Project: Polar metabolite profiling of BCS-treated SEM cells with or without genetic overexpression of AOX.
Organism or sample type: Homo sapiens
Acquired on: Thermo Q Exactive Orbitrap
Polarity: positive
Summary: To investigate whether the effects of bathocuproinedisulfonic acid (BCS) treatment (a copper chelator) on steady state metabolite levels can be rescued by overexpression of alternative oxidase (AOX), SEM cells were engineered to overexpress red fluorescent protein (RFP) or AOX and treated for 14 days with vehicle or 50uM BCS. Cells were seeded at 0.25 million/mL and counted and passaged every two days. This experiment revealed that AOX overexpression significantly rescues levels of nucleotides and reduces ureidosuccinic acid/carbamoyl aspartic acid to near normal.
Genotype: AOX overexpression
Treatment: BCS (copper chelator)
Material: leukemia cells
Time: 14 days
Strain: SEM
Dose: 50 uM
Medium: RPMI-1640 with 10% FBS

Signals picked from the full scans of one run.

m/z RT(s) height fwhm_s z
374.985 423 4.2e4 26 -
243.964 423 4.1e4 11 -
121.062 423 4.0e4 17 -
181.028 425 3.1e5 27 -
721.500 425 1.2e5 87 -
222.054 425 9.1e4 24 -
129.138 425 7.2e4 27 -
166.051 425 7.1e4 24 -
183.061 425 7.1e4 24 -
177.087 425 6.9e4 11 -
457.302 425 6.9e4 77 -
142.035 425 5.6e4 27 -
125.107 425 4.1e4 23 -
241.079 426 2.3e5 9 -
140.002 426 1.6e5 32 -
124.024 426 1.2e5 8 -
204.043 426 1.0e5 20 -
132.095 426 7.4e4 12 -
184.144 426 5.9e4 9 -
168.076 426 5.4e4 11 -
234.076 428 5.4e5 85 1
245.076 428 3.3e5 9 -
413.139 428 1.7e5 9 -
410.966 428 1.3e5 9 -
230.113 428 1.2e5 16 -
273.071 428 7.7e4 7 -
429.998 428 6.4e4 6 -
404.959 429 6.1e5 7 1
189.087 429 5.1e5 9 -
139.050 429 4.7e5 9 -
167.081 429 3.4e5 12 -
776.958 429 3.3e5 9 1
653.099 429 2.6e5 7 1
222.097 429 2.3e5 59 -
164.091 429 2.2e5 10 -
754.976 429 2.0e5 7 1
299.083 429 2.0e5 13 -
258.107 429 1.6e5 7 -
287.086 429 1.5e5 10 -
205.081 429 1.5e5 7 -
280.089 429 1.1e5 6 -
171.076 429 1.1e5 15 -
149.070 429 9.2e4 7 -
317.046 429 8.8e4 9 -
267.108 429 8.7e4 6 -
792.932 429 8.1e4 6 -
228.097 429 8.0e4 6 -
158.027 429 7.5e4 6 -
279.057 429 7.4e4 19 -
184.060 429 7.2e4 12 -
174.076 429 7.1e4 17 -
494.048 429 7.1e4 6 -
198.087 429 6.9e4 8 -
188.055 429 6.7e4 7 -
371.190 429 6.6e4 7 -
271.092 429 6.0e4 10 -
433.136 429 5.7e4 6 -
253.129 429 5.0e4 7 -
196.096 429 4.9e4 10 -
159.112 429 4.8e4 74 -
216.122 429 4.4e4 14 -
188.091 429 4.0e4 18 -
182.048 431 5.9e5 9 -
367.003 431 5.5e5 9 1
205.118 431 3.5e5 9 -
158.044 431 3.0e5 9 -
261.143 431 2.9e5 10 -
157.060 431 2.9e5 9 -
123.096 431 2.8e5 10 -
559.994 431 2.8e5 7 1
276.070 431 2.6e5 9 -
187.107 431 2.6e5 10 -
259.092 431 2.2e5 15 -
217.081 431 2.0e5 10 -
274.079 431 1.9e5 10 -
346.052 431 1.8e5 9 -
542.958 431 1.7e5 7 -
176.037 431 1.7e5 9 -
297.068 431 1.6e5 9 -
486.061 431 1.6e5 7 -
325.062 431 1.6e5 7 -
101.107 431 1.4e5 27 -
213.087 431 1.4e5 10 -
144.065 431 1.2e5 16 -
141.066 431 1.2e5 10 -
172.060 431 1.1e5 10 -
201.087 431 9.7e4 10 -
195.076 431 9.4e4 7 -
214.070 431 9.1e4 15 -
348.992 431 9.0e4 7 -
244.081 431 9.0e4 9 -
358.123 431 7.9e4 9 -
173.092 431 7.7e4 9 -
415.078 431 7.3e4 6 -
76.088 431 7.3e4 10 -
126.055 431 6.9e4 12 -
227.065 431 6.9e4 7 -
146.081 431 6.7e4 12 -
199.071 431 6.6e4 7 -
258.072 431 6.6e4 6 -
